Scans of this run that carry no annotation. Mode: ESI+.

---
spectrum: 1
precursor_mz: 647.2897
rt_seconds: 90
MZ: [535.2664,591.2243,529.2169,605.2369,534.2622,543.2416,550.2569,555.2092,161.0971,359.2579,531.2004,537.1797,567.2570,569.1998,587.2129,590.2850,645.2147,121.1051]
abundance: [100,26,23,19,14,14,14,14,9,9,9,9,9,9,9,9,9,5]

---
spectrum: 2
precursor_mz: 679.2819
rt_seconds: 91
MZ: [550.2503,551.2627,535.2599,537.2416,549.2487,373.1331,567.2436,606.2780,480.2496,552.2695,607.2957,534.2590,536.2845,566.2534,624.2529,187.0139,385.1833,423.2112]
abundance: [100,89,85,41,41,33,33,33,25,25,25,16,16,16,16,8,8,8]

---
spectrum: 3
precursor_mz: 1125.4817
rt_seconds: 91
MZ: [535.2631,536.2714,537.2709,534.2493,591.2516,533.6031,535.9819,590.2372]
abundance: [100,7,4,2,2,1,1,1]

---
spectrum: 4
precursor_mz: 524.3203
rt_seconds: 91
MZ: [524.3145,462.3004,506.3078,83.0641,480.3449,74.0588,84.0455,86.0620,110.1057,125.0680,144.0701,167.0894,239.1081,244.2528,263.1632,283.0433,283.1804,318.1360]
abundance: [100,4,4,3,3,1,1,1,1,1,1,1,1,1,1,1,1,1]

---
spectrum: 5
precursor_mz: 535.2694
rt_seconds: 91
MZ: [535.2760,507.2695]
abundance: [100,1]

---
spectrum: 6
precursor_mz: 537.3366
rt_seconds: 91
MZ: [535.2662]
abundance: [100]

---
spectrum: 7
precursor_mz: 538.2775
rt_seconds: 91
MZ: [538.2713,283.0504,281.0514,282.0465,417.0214,505.1101,147.0693,221.0888,509.2749,510.2585,73.0501,223.0636,328.9540,343.0119,416.0377,449.2119]
abundance: [100,6,4,2,2,1,1,1,1,1,1,1,1,1,1,1]

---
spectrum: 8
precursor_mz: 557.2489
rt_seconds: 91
MZ: [538.2745,557.2440,283.0551,372.2296,513.2722,133.0864,371.2218,510.2680,539.2237,90.0707,131.0677,134.0999,148.0645,177.1170,221.0763,223.0909,233.1141,281.0561]
abundance: [100,90,6,6,6,4,4,4,4,2,2,2,2,2,2,2,2,2]

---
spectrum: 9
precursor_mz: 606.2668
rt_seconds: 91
MZ: [534.2556,550.2535,549.2419,590.2167,566.2432,551.2593,507.2252,578.2742,254.1461,387.1909,463.2406,486.2021,493.2176,502.2339,505.2586,510.2585,522.2732,523.2468]
abundance: [100,91,75,69,38,33,15,11,7,7,7,7,7,7,7,7,7,7]

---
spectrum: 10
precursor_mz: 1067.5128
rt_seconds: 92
MZ: [533.2362,535.2598,550.2469,534.2686,537.2480,549.2386,622.2637,1067.4973,510.2362,536.2551,551.2164,565.2371,566.2499,567.2568,205.0994,272.0894,299.2628,314.1109]
abundance: [100,75,36,24,24,24,24,24,12,12,12,12,12,12,10,10,10,10]

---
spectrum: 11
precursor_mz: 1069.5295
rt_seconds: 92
MZ: [535.2662,534.2524]
abundance: [100,1]

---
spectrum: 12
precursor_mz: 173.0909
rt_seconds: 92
MZ: [56.0535,84.0467,96.0729,116.0738,118.0717,129.0293,57.0394,69.0504,72.0483,88.0786,91.0589,100.0821,109.0818,55.0585,60.0508,95.0604,112.0488,128.0591]
abundance: [100,35,20,20,20,16,12,12,12,12,12,12,12,8,8,8,8,8]

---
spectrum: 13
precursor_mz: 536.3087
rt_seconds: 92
MZ: [508.2733,281.0491]
abundance: [100,88]

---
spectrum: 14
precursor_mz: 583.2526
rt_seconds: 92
MZ: [536.2648,550.2469]
abundance: [100,2]

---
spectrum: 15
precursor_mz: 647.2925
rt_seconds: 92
MZ: [535.2565,550.2502,534.2621,591.2652,529.2168,590.2576,477.2301,605.2368,607.2783,537.2350,543.2481,545.2085,551.2659,559.2228,567.2568,569.2601,583.2558,587.2299]
abundance: [100,64,40,28,19,19,14,14,14,10,10,10,10,10,10,10,10,10]

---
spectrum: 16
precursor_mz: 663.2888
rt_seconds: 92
MZ: [551.2593,535.2630,550.2469,606.2467,534.2556,567.2501,607.3787,549.2452,566.2465,647.2365,537.2350,607.2574,591.2755,495.2607,499.1964,521.2525,524.2276,548.2347]
abundance: [100,86,60,40,33,32,29,24,24,24,19,19,14,9,9,9,9,9]

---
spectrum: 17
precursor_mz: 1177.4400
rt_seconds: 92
MZ: [587.2264,589.2031,535.2695,551.2593,588.2280,591.2447,606.2744,663.4243,495.2544,499.1650,537.2285,549.2551,550.2634,563.2310,566.2064,575.1965,586.2019,590.2440]
abundance: [100,36,16,8,8,8,8,8,4,4,4,4,4,4,4,4,4,4]

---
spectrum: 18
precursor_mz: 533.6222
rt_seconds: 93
MZ: [503.2363,461.2258,504.2424,477.2643,447.2159,505.2495,433.2379,462.2222,489.2562,286.1752,474.2360,519.2176,431.2075,445.1886,473.2267,478.2748,487.2565,531.5927]
abundance: [100,54,31,17,11,11,9,9,7,4,4,4,3,3,3,3,3,3]

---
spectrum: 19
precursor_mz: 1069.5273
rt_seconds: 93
MZ: [535.2602,534.2496,533.2464]
abundance: [100,4,3]

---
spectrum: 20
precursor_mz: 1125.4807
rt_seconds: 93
MZ: [535.2634,536.2653,537.2680,591.2589,534.2496,589.2343]
abundance: [100,12,5,2,2,1]

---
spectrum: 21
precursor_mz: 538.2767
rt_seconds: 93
MZ: [538.2750,283.0506,281.0516,417.0361,147.0677,282.0538,505.0916,149.0667,343.0174,221.0806,510.2715,328.9645,415.0297,223.0847,416.0323]
abundance: [100,6,3,3,3,2,2,1,1,1,1,1,1,1,1]

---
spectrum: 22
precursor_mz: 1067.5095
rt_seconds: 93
MZ: [533.2432,535.2667,538.2684,281.0493,532.2409,221.1120,283.0482,298.0924,505.0979,510.2843,534.2560,536.2750,1067.4935,282.0467,343.0122,415.0326,417.0361,422.1974]
abundance: [100,59,53,3,3,2,2,2,2,2,2,2,2,1,1,1,1,1]

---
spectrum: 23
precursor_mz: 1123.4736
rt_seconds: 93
MZ: [535.2602,533.2496,589.2377,536.2555,534.2528,537.2712,588.2285,587.2133]
abundance: [100,22,18,10,5,5,2,1]

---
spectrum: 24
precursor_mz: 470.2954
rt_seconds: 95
MZ: [453.3403,435.3196,268.1700,371.2271,197.1304,300.1117,169.1026,216.0922,339.2355,367.2281,470.3022,70.0701,171.1113,210.1574,226.1890,240.0782,243.0946,246.0922]
abundance: [100,28,18,12,11,11,7,7,7,7,7,4,4,4,4,4,4,4]

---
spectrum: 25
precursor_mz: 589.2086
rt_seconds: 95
MZ: [545.2445,513.2211]
abundance: [100,38]

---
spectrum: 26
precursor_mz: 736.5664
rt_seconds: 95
MZ: [589.2303,545.2150,736.5601,257.2244,574.5057,556.5143]
abundance: [100,2,2,2,2,1]

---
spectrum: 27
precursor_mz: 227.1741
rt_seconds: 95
MZ: [100.1145,55.0586,83.0873,209.1647,82.0670]
abundance: [100,18,13,2,1]

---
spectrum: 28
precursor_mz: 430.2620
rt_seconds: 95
MZ: [136.0633,242.1494,143.1189,228.1336,171.1134,86.0986,61.0130,72.0854,97.0327,189.1243,75.0320,116.0755,119.0358,129.0535,145.0350,148.0613,187.1025,203.1282]
abundance: [100,4,4,4,3,3,3,2,2,2,1,1,1,1,1,1,1,1]

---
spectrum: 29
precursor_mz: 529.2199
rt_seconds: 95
MZ: [136.0797,161.0920,191.1006,72.0794,129.0567,143.1239,171.1152,183.1144,184.9234,200.1391,227.1710,242.1428,253.1192,313.1781,360.2525,456.2149,511.2977,318.9240]
abundance: [100,100,100,50,50,50,50,50,50,50,50,50,50,50,50,50,50,43]

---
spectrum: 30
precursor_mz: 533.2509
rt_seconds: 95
MZ: [533.2499,503.2429,505.2498,477.2615]
abundance: [100,2,1,1]

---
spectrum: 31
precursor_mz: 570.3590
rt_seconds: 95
MZ: [533.2467,570.3611,133.0866,503.2366,89.0654,371.2250,552.2603,177.1154,327.2033]
abundance: [100,23,7,4,3,3,2,1,1]

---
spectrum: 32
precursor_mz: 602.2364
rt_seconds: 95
MZ: [526.2186,602.2406,543.2161,570.3409,498.2274,371.2304,566.2306,89.0640,221.1184,525.2004,542.2144,570.2403,133.0882,136.0633,161.0902,177.1192,213.0953,223.1541]
abundance: [100,90,56,41,32,19,19,13,13,13,13,13,6,6,6,6,6,6]

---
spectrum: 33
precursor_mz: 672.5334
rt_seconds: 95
MZ: [492.4820,654.5043,236.2358,602.2234,474.4536,459.2785,526.2154,462.4552,543.2194,133.0931,175.0995,191.1162,221.1142,224.2365,254.2584,352.2294,416.2963,476.4698]
abundance: [100,83,68,68,54,41,41,27,27,14,14,14,14,14,14,14,14,14]

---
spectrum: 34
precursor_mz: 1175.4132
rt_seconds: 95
MZ: [589.2381,587.2136,236.2358,492.4571,588.2186,1175.4211,654.5115,474.4658,476.4667,567.2141,587.3839,672.4720,1097.5555,1099.4325,328.1445,347.2101,349.2582,385.3383]
abundance: [100,84,16,16,16,16,11,5,5,5,5,5,5,5,5,5,5,5]

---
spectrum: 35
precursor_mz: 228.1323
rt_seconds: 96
MZ: [101.1181,100.1117,56.0599,84.0932,55.0586,71.0535,75.0296,83.0924,108.0468,121.0311,129.0471,132.0430,141.1020,164.0717,168.0774,182.1572,79.0551,81.0732]
abundance: [100,73,9,9,7,4,4,4,4,4,4,4,4,4,4,4,2,2]

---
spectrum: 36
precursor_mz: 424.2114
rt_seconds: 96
MZ: [232.0664,133.0882,186.0583,216.0863,300.1147,89.0601,239.1476,45.0374,131.0744,147.0712,177.1098,195.1273,214.0564,246.1544,342.2399,393.1899,406.2679,43.0206]
abundance: [100,67,51,41,41,31,31,20,20,20,20,20,20,20,20,20,20,10]

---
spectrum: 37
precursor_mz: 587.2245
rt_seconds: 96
MZ: [587.2205,543.2358,511.2151,527.2055]
abundance: [100,2,1,1]

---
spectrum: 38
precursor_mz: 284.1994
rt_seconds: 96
MZ: [209.0632,45.0346,46.0683,57.0745,60.0455,67.0544,73.0310,83.0489,89.0641,95.0825,99.0782,105.0328,110.0602,131.0873,138.0242,139.0779,140.0923,146.0675]
abundance: [100,50,50,50,50,50,50,50,50,50,50,50,50,50,50,50,50,50]

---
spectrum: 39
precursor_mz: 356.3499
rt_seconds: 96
MZ: [60.0455,114.0931,69.0739,74.0650,95.0894,107.0878,109.1040,110.0720,121.0991,161.0974,165.0975,249.1886,320.3360,338.3464,57.0703,67.0532,71.0867,79.0602]
abundance: [100,100,67,67,67,67,67,67,67,67,67,67,67,67,33,33,33,33]

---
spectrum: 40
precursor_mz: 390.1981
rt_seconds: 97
MZ: [70.0678,128.0720,227.1414,372.1381,86.0999,129.1110,130.0564,144.0670,146.0726,149.1320,157.1005,159.0793,161.0956,175.0866,213.1302,253.0991,259.1600,266.1171]
abundance: [100,100,100,100,50,50,50,50,50,50,50,50,50,50,50,50,50,50]

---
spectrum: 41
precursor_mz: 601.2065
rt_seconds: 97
MZ: [286.1730,197.1307,415.2477,416.2620,566.2241,133.1077,134.0969,354.2262,441.3280,486.3454,497.1929,537.2424,542.2047,546.1975,557.2151,565.2114,583.2025,584.2278]
abundance: [100,50,50,50,50,25,25,25,25,25,25,25,25,25,25,25,25,25]

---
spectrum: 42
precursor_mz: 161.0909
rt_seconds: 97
MZ: [84.0469,56.0526,41.0402,144.0653]
abundance: [100,11,4,1]

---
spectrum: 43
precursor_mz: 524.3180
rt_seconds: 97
MZ: [524.3218,298.0976,480.3242,462.3284,136.0650,476.3257,110.1000,133.0883,163.0384,227.1753,327.1983,444.3029,506.3181,522.6981,89.0627,134.0758,147.0696,161.0938]
abundance: [100,10,7,5,3,3,2,2,2,2,2,2,2,2,1,1,1,1]

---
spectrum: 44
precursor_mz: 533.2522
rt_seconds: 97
MZ: [533.2501,503.2336,524.3089]
abundance: [100,1,1]

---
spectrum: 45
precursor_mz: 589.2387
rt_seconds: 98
MZ: [589.2346,545.2518]
abundance: [100,1]

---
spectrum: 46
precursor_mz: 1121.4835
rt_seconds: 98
MZ: [589.2346,533.2433,545.2354]
abundance: [100,4,2]

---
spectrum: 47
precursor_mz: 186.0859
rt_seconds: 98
MZ: [81.0719,84.0494,42.0355,44.0545,56.0504,71.0499,77.0390,80.0151,82.0695,83.0642,93.0694,94.0344,98.0597,106.0650,109.0379,113.0732,116.0285,129.0423]
abundance: [100,100,50,50,50,50,50,50,50,50,50,50,50,50,50,50,50,50]

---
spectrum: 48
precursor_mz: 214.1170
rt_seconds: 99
MZ: [141.0485,69.0704,97.0811,43.0630,81.0732,86.0999,87.0570,91.0563,99.0809,108.0716,111.0427,113.0403,125.0666,130.0643,139.0579,140.0490,142.0835,157.0387]
abundance: [100,67,67,33,33,33,33,33,33,33,33,33,33,33,33,33,33,33]

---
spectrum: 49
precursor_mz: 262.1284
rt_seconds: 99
MZ: [146.0692,44.0535,56.0504,73.0874,84.0481,89.0627,109.0379,126.0176,152.0808,58.0682,70.0666,72.0889,74.0650,82.0669,85.0690,86.0477,88.0247,93.0734]
abundance: [100,67,67,67,67,67,67,67,67,33,33,33,33,33,33,33,33,33]

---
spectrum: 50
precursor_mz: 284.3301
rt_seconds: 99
MZ: [284.3335,110.0734,111.0797,45.0374,107.0529,171.0950,183.0858,57.0713,71.0878,83.0616,93.0721,95.0893,96.0647,99.0656,101.0305,121.0712,131.0518,133.0704]
abundance: [100,42,42,28,28,28,28,14,14,14,14,14,14,14,14,14,14,14]

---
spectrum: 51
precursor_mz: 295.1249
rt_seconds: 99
MZ: [295.1254,69.0715,88.0418,100.1187,201.0545,224.0871,251.0909,277.1125,59.0479,71.0866,86.0660,97.0659,105.0731,111.0812,112.0474,131.0534,135.0456,136.0501]
abundance: [100,67,67,67,67,67,67,67,33,33,33,33,33,33,33,33,33,33]

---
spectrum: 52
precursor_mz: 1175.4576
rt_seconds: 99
MZ: [587.2169,589.2346,588.2184]
abundance: [100,73,10]

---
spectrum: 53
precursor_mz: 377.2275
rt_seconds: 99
MZ: [377.2270,321.2443,151.1170,275.2372,293.2453,89.0666,95.0906,105.0731,133.1044,149.1370,161.1329,163.1208,235.1699,265.2511,303.2337,67.0532,69.0773,79.0501]
abundance: [100,56,45,34,34,23,23,23,23,23,23,23,23,23,23,11,11,11]

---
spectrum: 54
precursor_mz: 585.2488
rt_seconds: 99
MZ: [476.3314,89.0587,567.1903,133.0914,177.1172,353.2215,443.2900,466.3067,513.2216,539.1784,549.2489,552.2466,86.0998,134.0659,136.0747,183.1466,202.1019,203.1000]
abundance: [100,75,75,50,50,50,50,50,50,50,50,50,25,25,25,25,25,25]

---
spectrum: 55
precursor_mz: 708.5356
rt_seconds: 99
MZ: [585.2432,708.5380,546.4728,275.2395,528.4707,133.0833,243.2065,257.2269,272.2473,368.3145,516.4706,530.4852,534.2495,539.1947,131.0871,245.2313,274.2612,314.2606]
abundance: [100,60,48,36,36,24,24,24,24,24,24,24,24,24,12,12,12,12]

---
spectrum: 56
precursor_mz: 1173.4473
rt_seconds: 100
MZ: [587.2200,524.3116]
abundance: [100,5]

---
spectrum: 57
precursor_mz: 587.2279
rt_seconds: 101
MZ: [587.2195,543.2284]
abundance: [100,1]

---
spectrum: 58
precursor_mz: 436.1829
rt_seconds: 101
MZ: [436.1791,89.0639,120.0650,157.0967,158.0651,171.1003,193.0889,273.1753,281.1621,344.1319,364.1834,390.1718,408.1814,419.1131,247.1714,249.1660,250.2052,252.0513]
abundance: [100,27,14,14,14,14,14,14,14,14,14,14,14,14,12,12,12,12]

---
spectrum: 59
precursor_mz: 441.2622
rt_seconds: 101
MZ: [109.1053,210.1492,198.1478,244.2023,297.2533,424.3132,227.1770,228.1630,336.2218,337.2094,354.2387,67.0589,225.1251,314.2878,423.3354,113.0969,114.0944,121.0680]
abundance: [100,93,82,55,34,28,23,23,23,23,23,17,17,17,17,11,11,11]

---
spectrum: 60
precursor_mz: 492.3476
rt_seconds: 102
MZ: [492.3441,453.3343,268.1677,435.3226,157.0403,169.1044,339.2459,155.0304,158.0386,197.1343,203.1459,264.1420,313.0981,367.2335,371.2407,416.1953,470.1956,474.2937]
abundance: [100,25,12,12,8,8,8,4,4,4,4,4,4,4,4,4,4,4]

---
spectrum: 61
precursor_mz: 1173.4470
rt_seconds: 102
MZ: [587.2161]
abundance: [100]

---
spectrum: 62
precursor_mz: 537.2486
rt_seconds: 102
MZ: [537.2445,282.0511,509.2430,281.0466,416.0318]
abundance: [100,1,1,1,1]

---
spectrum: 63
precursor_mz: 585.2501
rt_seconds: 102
MZ: [537.2445,585.2426,552.2262,416.0346,509.2588,371.2270]
abundance: [100,23,2,2,2,1]

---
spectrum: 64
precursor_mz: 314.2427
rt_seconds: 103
MZ: [281.0513,149.0270,265.0219,170.1549,70.0701,279.0923,97.0325,100.0862,136.0614,187.1791,57.0744,73.0477,164.0606,201.0502,210.1553,243.1668,248.9885,283.0313]
abundance: [100,75,30,24,19,12,7,7,7,7,5,5,5,5,5,5,5,5]

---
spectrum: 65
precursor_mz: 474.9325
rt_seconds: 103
MZ: [394.9773,157.0420,249.1592,313.2671,319.2321,457.2621,474.9364,122.0626,125.1010,149.0270,155.0304,210.1430,213.0600,228.1353,254.2512,260.1625,287.0622,392.9802]
abundance: [100,7,7,7,7,7,7,4,4,4,4,4,4,4,4,4,4,4]

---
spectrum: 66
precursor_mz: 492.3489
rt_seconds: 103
MZ: [492.3439,475.3193,394.9745,264.1716,157.0455,169.1373,175.0732,197.1342,214.1197,249.1592,272.1611,319.2070,448.1698,457.1299,474.1528,474.9334,490.8359,60.0465]
abundance: [100,47,28,14,7,7,7,7,7,7,7,7,7,7,7,7,7,6]

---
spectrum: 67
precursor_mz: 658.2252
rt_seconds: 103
MZ: [459.2686,177.1076,492.3532,542.2231,586.2118,602.2015,89.0612,133.0880,601.2053,640.4187,221.1326,260.1535,265.1569,309.1766,444.1805,541.1667,552.2130,557.2205]
abundance: [100,75,75,75,75,75,50,50,50,50,25,25,25,25,25,25,25,25]

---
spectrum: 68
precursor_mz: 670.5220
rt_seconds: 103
MZ: [490.4717,508.4631,236.2440,394.2013,492.4717,610.2354,60.0497,97.0269,131.0805,254.2333,301.1740,459.2716,478.4679,525.1769,552.1866,575.1625,586.2118,587.2159]
abundance: [100,100,40,40,40,40,20,20,20,20,20,20,20,20,20,20,20,20]

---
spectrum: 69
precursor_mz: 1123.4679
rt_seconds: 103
MZ: [587.2091,537.2445,535.2692,536.2678,490.4468,567.2465,588.2482,589.2404,533.2619,534.2521,535.5391,585.4363,586.2220,593.1971,670.3842,104.0685,145.1126,221.0887]
abundance: [100,38,14,8,5,5,5,5,3,3,3,3,3,3,3,2,2,2]

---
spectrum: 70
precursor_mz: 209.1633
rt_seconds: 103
MZ: [80.0540,149.0220,150.0564,41.0419,111.0915,121.0804,132.0445,176.0545,209.1604,43.0565,55.0595,59.0500,60.0487,69.0143,82.0707,94.0711,120.0527,122.0705]
abundance: [100,100,100,67,67,67,67,67,67,33,33,33,33,33,33,33,33,33]

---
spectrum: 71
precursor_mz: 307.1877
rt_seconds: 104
MZ: [139.0793,69.0773,72.0841,79.0575,93.0733,111.0796,117.0782,143.1204,149.0254,152.0824,156.0558,242.2606,290.2736,45.0364,71.0877,81.0352,82.0529,83.0539]
abundance: [100,67,67,67,67,67,67,67,67,67,67,67,67,33,33,33,33,33]

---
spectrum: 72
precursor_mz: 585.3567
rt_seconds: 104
MZ: [240.1393,466.2914,549.2520,89.0626,133.0929,324.2306,371.2273,372.2189,443.2986,482.1886,509.2401,531.2198,543.2613,567.2402,87.0425,182.0887,204.0523,206.0746]
abundance: [100,100,100,67,67,67,67,67,67,67,67,67,67,67,33,33,33,33]

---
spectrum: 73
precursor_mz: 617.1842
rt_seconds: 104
MZ: [585.2498,509.2655,513.1831,549.2388,584.2371,599.2502,147.0847,221.1515,269.1628,277.2129,295.1976,343.0979,398.1818,470.2049,512.1681,523.1600,541.1704,557.1612]
abundance: [100,13,13,13,13,13,7,7,7,7,7,7,7,7,7,7,7,7]

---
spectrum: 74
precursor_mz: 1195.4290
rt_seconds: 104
MZ: [609.2018,617.1774,1195.4403,589.2067,587.2197,588.2043,590.1997,605.2197,607.2126,617.4008,231.2085,259.1935,298.1068,314.2878,328.0194,328.1848,345.1364,359.0742]
abundance: [100,80,60,40,20,20,20,20,20,20,17,17,17,17,17,17,17,17]

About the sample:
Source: Haliotis discus hannai
MS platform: ABI Sciex 5600 TripleTOF
Acclimation: 30 °C for 62 days
Method: positive ion mode, HILIC
Material: hepatopancreas
Treatment: 31 °C acute heat for 3 hours
Sample: heat exposure: group H exposure to 31°C for 3hours; chromatography: HILIC; Acquity UPLC BEH Amide (100 x 2.1mm, 1.7µm)
Title: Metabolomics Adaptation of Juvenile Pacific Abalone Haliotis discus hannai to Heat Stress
